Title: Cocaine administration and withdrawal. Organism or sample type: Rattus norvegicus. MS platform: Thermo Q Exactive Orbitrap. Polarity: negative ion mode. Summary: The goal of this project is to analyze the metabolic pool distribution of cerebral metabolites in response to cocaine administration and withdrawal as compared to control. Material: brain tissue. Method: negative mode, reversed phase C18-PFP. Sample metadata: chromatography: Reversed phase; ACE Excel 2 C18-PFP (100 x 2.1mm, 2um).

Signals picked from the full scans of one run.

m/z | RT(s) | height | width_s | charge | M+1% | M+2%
310.3 | 278 | 6.7e3 | 3 | - | - | -
643.5 | 278 | 5.4e3 | 5 | - | - | -
505.2 | 279 | 8.1e3 | 3 | - | - | -
339.3 | 279 | 6.4e3 | 2 | - | - | -
421.3 | 279 | 5.3e3 | 10 | - | - | -
398.9 | 279 | 1.7e4 | 2 | - | - | -
609.4 | 279 | 1.6e4 | 2 | 1 | 53 | -
588.0 | 279 | 1.5e4 | 1 | 1 | 38 | -
631.2 | 279 | 1.2e4 | 2 | 1 | 57 | 30
236.2 | 279 | 9.4e3 | 2 | - | - | -
504.7 | 279 | 9.1e3 | 3 | - | - | -
463.3 | 279 | 7.9e3 | 4 | - | - | -
584.6 | 279 | 5.8e3 | 4 | - | - | -
653.1 | 279 | 5.6e3 | 4 | - | - | -
859.3 | 279 | 5.2e3 | 8 | 1 | 58 | -
759.1 | 279 | 5.1e3 | 3 | 1 | 48 | -
963.6 | 279 | 5.1e3 | 2 | - | - | -
299.2 | 280 | 2.0e4 | 2 | 1 | 25 | -
587.1 | 280 | 1.7e4 | 3 | - | - | -
586.4 | 280 | 1.0e4 | 2 | - | - | -
227.2 | 280 | 9.0e3 | 3 | - | - | -
649.3 | 280 | 8.9e3 | 1 | - | - | -
671.3 | 280 | 8.1e3 | 2 | 1 | 44 | -
416.4 | 280 | 6.9e3 | 5 | - | - | -
338.2 | 280 | 6.7e3 | 3 | - | - | -
650.4 | 280 | 6.6e3 | 2 | - | - | -
221.2 | 280 | 5.7e3 | 3 | - | - | -
471.1 | 280 | 5.2e3 | 5 | - | - | -
903.9 | 280 | 5.0e3 | 2 | - | - | -
439.2 | 280 | 1.9e4 | 3 | - | - | -
667.3 | 280 | 1.1e4 | 2 | 1 | 61 | 26
373.2 | 280 | 9.6e3 | 2 | - | - | -
772.5 | 280 | 9.1e3 | 3 | - | - | -
645.1 | 280 | 7.2e3 | 2 | - | - | -
689.4 | 280 | 6.9e3 | 2 | - | - | -
627.2 | 280 | 6.3e3 | 3 | - | - | -
457.3 | 280 | 6.3e3 | 3 | - | - | -
795.4 | 280 | 5.5e3 | 2 | - | - | -
522.8 | 280 | 1.1e4 | 3 | 1 | 34 | -
628.8 | 280 | 6.1e3 | 4 | - | - | -
778.3 | 280 | 5.6e3 | 4 | - | - | -
651.2 | 280 | 5.3e3 | 5 | - | - | -
444.2 | 281 | 6.4e3 | 3 | - | - | -
593.1 | 281 | 5.7e3 | 3 | - | - | -
231.2 | 282 | 6.0e3 | 2 | - | - | -
985.1 | 282 | 5.9e3 | 4 | - | - | -
520.3 | 282 | 5.5e3 | 3 | - | - | -
335.2 | 283 | 3.1e4 | 2 | 1 | 25 | -
382.3 | 283 | 8.8e3 | 3 | - | - | -
991.2 | 283 | 6.3e3 | 5 | - | - | -
404.3 | 283 | 5.1e3 | 3 | - | - | -
364.2 | 283 | 3.1e4 | 2 | 1 | 28 | -
492.2 | 283 | 6.0e3 | 2 | - | - | -
484.6 | 283 | 5.7e3 | 12 | - | - | -
357.3 | 284 | 1.2e4 | 4 | - | - | -
315.2 | 284 | 1.1e4 | 3 | - | - | -
440.4 | 284 | 8.8e3 | 16 | - | - | -
487.8 | 284 | 5.0e3 | 3 | - | - | -
370.3 | 285 | 6.5e3 | 7 | - | - | -
206.8 | 285 | 5.8e3 | 9 | - | - | -
420.3 | 285 | 5.0e3 | 5 | - | - | -
301.2 | 285 | 1.0e4 | 3 | 1 | 22 | -
400.9 | 286 | 9.1e3 | 7 | - | - | -
226.2 | 286 | 6.5e3 | 2 | - | - | -
101.0 | 286 | 9.9e3 | 46 | - | - | -
908.9 | 286 | 8.5e3 | 3 | - | - | -
425.2 | 287 | 1.9e4 | 2 | 1 | 25 | -
213.2 | 287 | 1.4e4 | 2 | 1 | 21 | -
356.2 | 287 | 1.3e4 | 3 | - | - | -
303.2 | 287 | 6.0e3 | 4 | - | - | -
193.1 | 287 | 5.4e3 | 2 | - | - | -
281.2 | 287 | 1.1e4 | 2 | 1 | 31 | -
363.0 | 287 | 8.4e3 | 4 | - | - | -
359.3 | 288 | 2.5e4 | 2 | 1 | 31 | -
952.9 | 288 | 6.8e3 | 3 | - | - | -
348.0 | 288 | 1.7e4 | 2 | 1 | 25 | -
350.1 | 288 | 1.3e4 | 2 | - | - | -
502.4 | 288 | 8.0e3 | 2 | - | - | -
464.1 | 288 | 6.7e3 | 4 | - | - | -
749.6 | 288 | 5.3e3 | 5 | - | - | -
374.3 | 289 | 1.7e4 | 3 | - | - | -
227.2 | 289 | 1.5e4 | 3 | - | - | -
351.2 | 289 | 6.4e3 | 4 | - | - | -
528.1 | 289 | 5.7e3 | 3 | - | - | -
633.0 | 289 | 5.5e3 | 4 | - | - | -
505.9 | 289 | 1.6e4 | 2 | 1 | 50 | 21
527.4 | 289 | 9.1e3 | 2 | - | - | -
294.2 | 289 | 6.3e3 | 5 | - | - | -
405.3 | 290 | 2.0e4 | 2 | 1 | 37 | -
317.2 | 290 | 1.0e4 | 2 | - | - | -
93.0 | 290 | 8.2e3 | 138 | - | - | -
471.2 | 290 | 7.3e3 | 2 | - | - | -
209.2 | 290 | 6.3e3 | 2 | - | - | -
318.3 | 290 | 5.1e3 | 3 | - | - | -
402.3 | 290 | 8.3e3 | 7 | - | - | -
427.3 | 290 | 7.4e3 | 2 | - | - | -
367.3 | 290 | 6.6e3 | 3 | - | - | -
345.5 | 291 | 2.6e4 | 2 | 1 | 26 | -
344.5 | 291 | 2.2e4 | 2 | - | - | -
343.5 | 291 | 1.5e4 | 2 | - | - | -
342.4 | 291 | 1.1e4 | 2 | - | - | -
341.4 | 291 | 1.0e4 | 2 | - | - | -
260.1 | 291 | 9.0e3 | 3 | - | - | -
339.3 | 291 | 5.8e3 | 5 | - | - | -
340.3 | 291 | 5.5e3 | 6 | - | - | -
999.8 | 291 | 3.0e4 | 2 | - | - | -
857.0 | 291 | 1.3e4 | 2 | - | - | -
335.2 | 292 | 3.4e4 | 2 | 1 | 24 | -
156.2 | 292 | 3.3e4 | 1 | - | - | -
693.4 | 292 | 1.7e4 | 2 | 1 | 46 | -
970.8 | 292 | 1.1e4 | 4 | - | - | -
441.3 | 292 | 9.8e3 | 2 | - | - | -
322.3 | 292 | 7.3e3 | 2 | - | - | -
861.4 | 292 | 5.6e3 | 2 | - | - | -
961.8 | 292 | 5.5e3 | 2 | - | - | -
453.3 | 292 | 5.2e3 | 3 | - | - | -
388.3 | 292 | 5.2e3 | 3 | - | - | -
753.2 | 292 | 5.1e3 | 5 | - | - | -
941.0 | 292 | 5.1e3 | 3 | - | - | -
337.3 | 292 | 1.6e4 | 2 | - | - | -
392.3 | 292 | 7.2e3 | 3 | - | - | -
419.1 | 292 | 7.1e3 | 3 | - | - | -
338.3 | 292 | 6.2e3 | 6 | - | - | -
328.3 | 292 | 5.7e3 | 2 | - | - | -
762.5 | 292 | 5.4e3 | 1 | - | - | -
272.3 | 292 | 5.4e3 | 3 | - | - | -
239.2 | 293 | 9.3e3 | 2 | - | - | -
287.2 | 293 | 2.5e4 | 2 | 1 | 25 | -
455.3 | 293 | 2.4e4 | 2 | 1 | 31 | -
348.3 | 293 | 1.0e4 | 4 | - | - | -
477.2 | 293 | 7.1e3 | 3 | 1 | 34 | -
491.2 | 294 | 8.1e3 | 3 | - | - | -
386.3 | 294 | 8.0e3 | 2 | - | - | -
996.9 | 294 | 7.0e3 | 2 | - | - | -
846.5 | 294 | 5.7e3 | 3 | - | - | -
229.1 | 294 | 3.6e4 | 2 | 1 | 17 | -
298.3 | 294 | 2.8e4 | 3 | - | - | -
822.5 | 294 | 9.7e3 | 2 | - | - | -
395.2 | 294 | 8.2e3 | 3 | - | - | -
469.2 | 294 | 7.5e3 | 2 | - | - | -
520.3 | 294 | 5.8e3 | 3 | - | - | -
396.3 | 294 | 5.1e3 | 3 | - | - | -
381.2 | 294 | 3.2e4 | 2 | - | - | -
380.1 | 294 | 1.9e4 | 1 | - | - | -
195.1 | 294 | 1.3e4 | 2 | - | - | -
873.3 | 294 | 1.3e4 | 3 | - | - | -
303.1 | 294 | 9.9e3 | 2 | - | - | -
236.3 | 294 | 6.4e3 | 2 | - | - | -
559.0 | 294 | 5.6e3 | 9 | - | - | -
324.2 | 294 | 5.3e3 | 3 | - | - | -
976.5 | 294 | 5.0e3 | 3 | - | - | -
335.2 | 295 | 2.4e4 | 2 | - | - | -
260.1 | 295 | 2.1e4 | 3 | 1 | 30 | -
187.3 | 295 | 1.7e4 | 2 | - | - | -
398.3 | 295 | 1.6e4 | 3 | - | - | -
257.2 | 295 | 1.3e4 | 2 | 1 | 27 | -
325.1 | 295 | 1.1e4 | 3 | - | - | -
448.2 | 295 | 7.0e3 | 3 | - | - | -
527.6 | 295 | 6.7e3 | 3 | - | - | -
528.4 | 295 | 5.1e3 | 2 | - | - | -
311.3 | 295 | 2.4e4 | 6 | 1 | 32 | -
183.2 | 295 | 1.3e4 | 2 | - | - | -
449.2 | 295 | 7.1e3 | 2 | - | - | -
433.3 | 295 | 6.6e3 | 3 | - | - | -
563.3 | 295 | 5.1e3 | 5 | 1 | 57 | -
535.5 | 296 | 1.4e4 | 2 | - | - | -
536.5 | 296 | 8.9e3 | 3 | - | - | -
376.3 | 296 | 3.2e4 | 2 | 1 | 28 | 18
297.2 | 296 | 1.0e4 | 2 | - | - | -
285.2 | 296 | 8.6e3 | 3 | - | - | -
299.3 | 296 | 7.9e3 | 2 | - | - | -
391.1 | 296 | 7.4e3 | 4 | - | - | -
901.1 | 296 | 6.7e3 | 4 | - | - | -
884.7 | 296 | 5.6e3 | 1 | - | - | -
347.1 | 296 | 5.6e3 | 2 | - | - | -
360.3 | 296 | 5.5e3 | 1 | - | - | -
341.3 | 297 | 1.1e4 | 2 | - | - | -
342.2 | 297 | 8.5e3 | 3 | - | - | -
483.2 | 297 | 8.0e3 | 5 | - | - | -
250.2 | 297 | 1.9e4 | 3 | - | - | -
488.1 | 297 | 6.6e3 | 4 | 1 | 52 | -
925.8 | 297 | 5.5e3 | 4 | - | - | -
444.4 | 297 | 5.1e3 | 8 | - | - | -
253.2 | 297 | 2.0e4 | 2 | 1 | 22 | -
167.0 | 297 | 1.2e4 | 6 | - | - | -
272.9 | 297 | 9.4e3 | 4 | - | - | -
319.3 | 298 | 1.7e4 | 2 | 1 | 26 | -
207.1 | 298 | 1.0e4 | 2 | 1 | 21 | -
765.5 | 298 | 8.8e3 | 4 | 1 | 38 | -
940.7 | 298 | 7.6e3 | 4 | - | - | -
981.7 | 298 | 7.3e3 | 3 | - | - | -
399.2 | 298 | 2.1e4 | 2 | - | - | -
339.3 | 298 | 1.6e4 | 3 | - | - | -
309.2 | 298 | 1.4e4 | 8 | - | - | -
400.3 | 298 | 9.6e3 | 2 | - | - | -
382.2 | 298 | 8.9e3 | 3 | - | - | -
401.2 | 298 | 7.6e3 | 4 | - | - | -
454.4 | 298 | 7.4e3 | 2 | - | - | -
931.0 | 298 | 6.4e3 | 4 | - | - | -
358.3 | 298 | 6.2e3 | 3 | - | - | -
457.3 | 298 | 6.1e3 | 5 | - | - | -
380.1 | 299 | 1.1e4 | 2 | - | - | -
369.2 | 299 | 1.0e4 | 2 | - | - | -
356.5 | 299 | 7.2e3 | 5 | - | - | -
978.1 | 299 | 6.5e3 | 3 | - | - | -
497.2 | 299 | 3.7e4 | 3 | 1 | 30 | -
413.1 | 299 | 2.6e4 | 3 | - | - | -
248.2 | 299 | 1.9e4 | 3 | - | - | -
519.2 | 299 | 1.8e4 | 3 | 1 | 49 | -
536.3 | 299 | 1.7e4 | 2 | - | - | -
325.3 | 299 | 1.5e4 | 4 | - | - | -
602.6 | 299 | 1.3e4 | 2 | - | - | -
277.2 | 299 | 1.0e4 | 1 | - | - | -
359.2 | 299 | 9.3e3 | 3 | - | - | -
344.3 | 299 | 8.0e3 | 5 | - | - | -
266.4 | 299 | 7.3e3 | 4 | - | - | -
440.5 | 299 | 7.1e3 | 5 | - | - | -
468.4 | 299 | 6.9e3 | 4 | - | - | -
389.3 | 299 | 6.4e3 | 4 | - | - | -
625.1 | 299 | 5.8e3 | 3 | - | - | -
579.1 | 299 | 5.8e3 | 4 | - | - | -
348.5 | 299 | 5.7e3 | 5 | - | - | -
464.3 | 300 | 3.0e4 | 1 | 1 | 38 | 16
195.1 | 300 | 2.0e4 | 2 | 1 | 17 | -
343.3 | 300 | 1.8e4 | 4 | - | - | -
287.1 | 300 | 9.8e3 | 2 | - | - | -
601.7 | 300 | 6.8e3 | 2 | - | - | -
390.3 | 300 | 6.5e3 | 5 | - | - | -
571.4 | 300 | 5.4e3 | 8 | - | - | -
998.2 | 300 | 5.1e3 | 3 | - | - | -
869.4 | 300 | 1.1e4 | 5 | - | - | -
558.0 | 300 | 7.4e3 | 4 | - | - | -
504.4 | 300 | 6.6e3 | 13 | - | - | -
702.9 | 300 | 5.6e3 | 1 | - | - | -
555.2 | 300 | 5.4e3 | 5 | - | - | -
485.2 | 300 | 5.3e3 | 12 | - | - | -
388.6 | 300 | 5.1e3 | 4 | - | - | -
903.3 | 301 | 1.4e4 | 4 | - | - | -
990.8 | 301 | 1.0e4 | 4 | - | - | -
376.3 | 301 | 9.6e3 | 2 | - | - | -
600.7 | 301 | 8.8e3 | 2 | - | - | -
575.2 | 301 | 8.6e3 | 5 | 1 | 51 | -
527.2 | 301 | 8.5e3 | 3 | 1 | 45 | -
506.8 | 301 | 8.5e3 | 4 | - | - | -
453.1 | 301 | 8.5e3 | 2 | - | - | -
873.1 | 301 | 7.8e3 | 3 | - | - | -
888.3 | 301 | 7.3e3 | 4 | - | - | -
853.8 | 301 | 6.6e3 | 3 | - | - | -
454.2 | 301 | 5.9e3 | 4 | - | - | -
467.3 | 301 | 5.9e3 | 7 | - | - | -
524.4 | 301 | 5.6e3 | 5 | - | - | -
938.4 | 301 | 5.4e3 | 6 | - | - | -
549.3 | 301 | 5.3e3 | 7 | - | - | -
673.3 | 301 | 5.1e3 | 3 | - | - | -
700.9 | 301 | 5.0e3 | 5 | - | - | -
239.2 | 301 | 3.5e4 | 2 | - | - | -
943.3 | 301 | 3.2e4 | 3 | 1 | 70 | 23
429.3 | 301 | 3.2e4 | 2 | 1 | 27 | -
257.2 | 301 | 2.9e4 | 2 | - | - | -
921.1 | 301 | 2.6e4 | 2 | 1 | 62 | 18
539.0 | 301 | 2.3e4 | 3 | 1 | 34 | -
859.5 | 301 | 2.0e4 | 2 | 1 | 63 | -
513.1 | 301 | 1.8e4 | 2 | - | - | -
505.2 | 301 | 1.5e4 | 4 | - | - | -
596.9 | 301 | 1.4e4 | 2 | 1 | 43 | -
905.2 | 301 | 9.6e3 | 3 | 1 | 58 | -
618.9 | 301 | 9.3e3 | 3 | 1 | 48 | -
473.3 | 301 | 7.9e3 | 5 | - | - | -
965.5 | 301 | 7.1e3 | 2 | 1 | 82 | -
700.4 | 301 | 7.0e3 | 2 | - | - | -
851.3 | 301 | 6.8e3 | 3 | - | - | -
610.7 | 301 | 6.5e3 | 2 | - | - | -
909.1 | 301 | 6.3e3 | 7 | - | - | -
895.5 | 301 | 6.3e3 | 4 | 1 | 82 | -
383.3 | 301 | 6.1e3 | 5 | - | - | -
957.2 | 301 | 5.9e3 | 4 | - | - | -
739.2 | 301 | 5.1e3 | 3 | - | - | -
235.2 | 301 | 2.7e4 | 3 | 1 | 26 | -
215.2 | 301 | 2.6e4 | 2 | - | - | -
292.1 | 301 | 2.1e4 | 2 | - | - | -
313.3 | 301 | 2.0e4 | 5 | - | - | -
557.0 | 301 | 1.3e4 | 4 | - | - | -
553.2 | 301 | 9.5e3 | 2 | - | - | -
530.9 | 301 | 9.5e3 | 3 | - | - | -
856.2 | 301 | 9.2e3 | 4 | - | - | -
268.2 | 301 | 8.0e3 | 7 | - | - | -
512.4 | 301 | 6.5e3 | 8 | - | - | -
983.5 | 301 | 6.3e3 | 2 | - | - | -
468.6 | 301 | 5.9e3 | 4 | - | - | -
785.3 | 301 | 5.7e3 | 4 | 1 | 78 | -
848.7 | 301 | 5.3e3 | 2 | - | - | -
211.2 | 302 | 2.2e4 | 2 | 1 | 13 | -
300.2 | 302 | 2.2e4 | 2 | - | - | -
341.3 | 302 | 1.7e4 | 3 | - | - | -
195.0 | 302 | 1.3e4 | 2 | - | - | -
217.2 | 302 | 7.4e3 | 2 | - | - | -
151.1 | 302 | 6.3e3 | 4 | - | - | -
951.6 | 302 | 5.6e3 | 8 | - | - | -
726.7 | 302 | 5.4e3 | 4 | - | - | -
449.2 | 302 | 3.4e4 | 2 | 1 | 29 | -
298.9 | 302 | 2.6e4 | 2 | - | - | -
285.1 | 302 | 1.8e4 | 2 | - | - | -
914.6 | 302 | 8.4e3 | 3 | - | - | -
460.3 | 302 | 7.5e3 | 8 | - | - | -
511.3 | 302 | 6.1e3 | 3 | - | - | -
533.3 | 302 | 6.0e3 | 3 | 1 | 52 | -
931.8 | 302 | 5.9e3 | 2 | - | - | -
622.4 | 302 | 5.7e3 | 3 | 1 | 61 | -
607.5 | 303 | 2.0e4 | 2 | 1 | 51 | -
531.5 | 303 | 1.5e4 | 3 | - | - | -
961.9 | 303 | 1.0e4 | 3 | - | - | -
284.3 | 303 | 1.0e4 | 4 | - | - | -
509.5 | 303 | 9.4e3 | 3 | - | - | -
640.7 | 303 | 7.9e3 | 4 | - | - | -
680.9 | 303 | 7.6e3 | 1 | - | - | -
414.4 | 303 | 7.6e3 | 7 | - | - | -
672.7 | 303 | 7.0e3 | 3 | - | - | -
941.4 | 303 | 6.4e3 | 2 | - | - | -
538.4 | 303 | 6.0e3 | 2 | - | - | -
720.5 | 303 | 5.7e3 | 6 | - | - | -
664.1 | 303 | 5.1e3 | 3 | - | - | -
265.2 | 303 | 1.2e4 | 2 | - | - | -
537.3 | 303 | 8.1e3 | 3 | - | - | -
435.5 | 303 | 7.6e3 | 2 | - | - | -
326.4 | 303 | 7.4e3 | 6 | - | - | -
644.4 | 303 | 5.7e3 | 2 | - | - | -
910.9 | 303 | 5.6e3 | 6 | - | - | -
745.5 | 303 | 5.5e3 | 3 | - | - | -
564.9 | 303 | 5.3e3 | 2 | - | - | -
619.6 | 303 | 5.2e3 | 3 | - | - | -
914.0 | 304 | 1.7e4 | 2 | - | - | -
230.2 | 304 | 1.6e4 | 2 | 1 | 23 | -
353.2 | 304 | 1.3e4 | 4 | - | - | -
441.2 | 304 | 9.8e3 | 2 | - | - | -
229.0 | 304 | 9.7e3 | 6 | - | - | -
386.4 | 304 | 8.6e3 | 4 | - | - | -
273.9 | 304 | 8.6e3 | 2 | - | - | -
401.2 | 304 | 8.3e3 | 13 | - | - | -
356.4 | 304 | 8.1e3 | 5 | - | - | -
358.2 | 304 | 7.3e3 | 3 | - | - | -
459.3 | 304 | 6.4e3 | 3 | - | - | -
579.3 | 304 | 6.3e3 | 3 | - | - | -
437.2 | 304 | 5.9e3 | 5 | - | - | -
330.3 | 304 | 5.5e3 | 12 | - | - | -
373.2 | 304 | 5.4e3 | 6 | - | - | -
657.4 | 304 | 1.8e4 | 2 | - | - | -
184.1 | 304 | 1.4e4 | 81 | - | - | -
206.4 | 304 | 1.2e4 | 2 | - | - | -
952.8 | 304 | 1.1e4 | 3 | - | - | -
375.2 | 304 | 8.8e3 | 5 | - | - | -
852.1 | 304 | 6.5e3 | 1 | - | - | -
807.4 | 304 | 6.2e3 | 3 | - | - | -
631.2 | 304 | 5.3e3 | 3 | - | - | -
377.5 | 304 | 5.1e3 | 3 | - | - | -
845.9 | 304 | 2.1e4 | 4 | - | - | -
361.0 | 304 | 2.1e4 | 3 | 1 | 35 | -
291.2 | 304 | 1.6e4 | 7 | - | - | -
205.2 | 304 | 1.0e4 | 2 | - | - | -
413.4 | 304 | 7.8e3 | 6 | - | - | -
299.2 | 304 | 6.8e3 | 5 | - | - | -
489.3 | 304 | 6.7e3 | 3 | - | - | -
981.6 | 304 | 6.5e3 | 3 | - | - | -
186.1 | 304 | 6.4e3 | 3 | - | - | -
626.7 | 304 | 5.9e3 | 3 | - | - | -
654.7 | 304 | 5.5e3 | 4 | - | - | -
360.2 | 304 | 5.5e3 | 5 | - | - | -
601.2 | 304 | 5.1e3 | 6 | - | - | -
694.0 | 304 | 5.1e3 | 5 | - | - | -
779.1 | 304 | 5.1e3 | 3 | - | - | -
185.1 | 305 | 2.7e4 | 4 | - | - | -
318.3 | 305 | 1.8e4 | 2 | - | - | -
385.3 | 305 | 1.2e4 | 4 | - | - | -
413.2 | 305 | 7.0e3 | 3 | - | - | -
529.3 | 305 | 6.9e3 | 3 | - | - | -
494.3 | 305 | 6.5e3 | 4 | - | - | -
966.5 | 305 | 6.4e3 | 4 | 1 | 79 | -
580.1 | 305 | 5.7e3 | 4 | - | - | -
893.1 | 305 | 5.6e3 | 5 | - | - | -
901.6 | 305 | 5.1e3 | 7 | - | - | -
976.0 | 305 | 1.6e4 | 3 | - | - | -
517.2 | 305 | 1.4e4 | 2 | 1 | 49 | -
462.7 | 305 | 1.1e4 | 5 | - | - | -
286.7 | 305 | 8.2e3 | 4 | - | - | -
932.1 | 305 | 7.3e3 | 2 | - | - | -
861.6 | 305 | 7.3e3 | 7 | - | - | -
826.5 | 305 | 7.2e3 | 5 | - | - | -
794.4 | 305 | 7.2e3 | 3 | - | - | -
633.3 | 305 | 7.1e3 | 4 | - | - | -
963.3 | 305 | 6.6e3 | 3 | - | - | -
258.1 | 305 | 6.2e3 | 3 | - | - | -
209.1 | 306 | 1.8e4 | 2 | 1 | 20 | -
382.3 | 306 | 1.5e4 | 3 | - | - | -
479.3 | 306 | 1.4e4 | 2 | - | - | -
480.5 | 306 | 9.9e3 | 3 | - | - | -
412.2 | 306 | 8.9e3 | 2 | - | - | -
954.1 | 306 | 3.0e4 | 5 | - | - | -
265.2 | 306 | 1.8e4 | 2 | 1 | 29 | -
325.2 | 306 | 1.0e4 | 3 | - | - | -
477.5 | 306 | 5.5e3 | 4 | - | - | -
882.6 | 306 | 5.1e3 | 5 | - | - | -
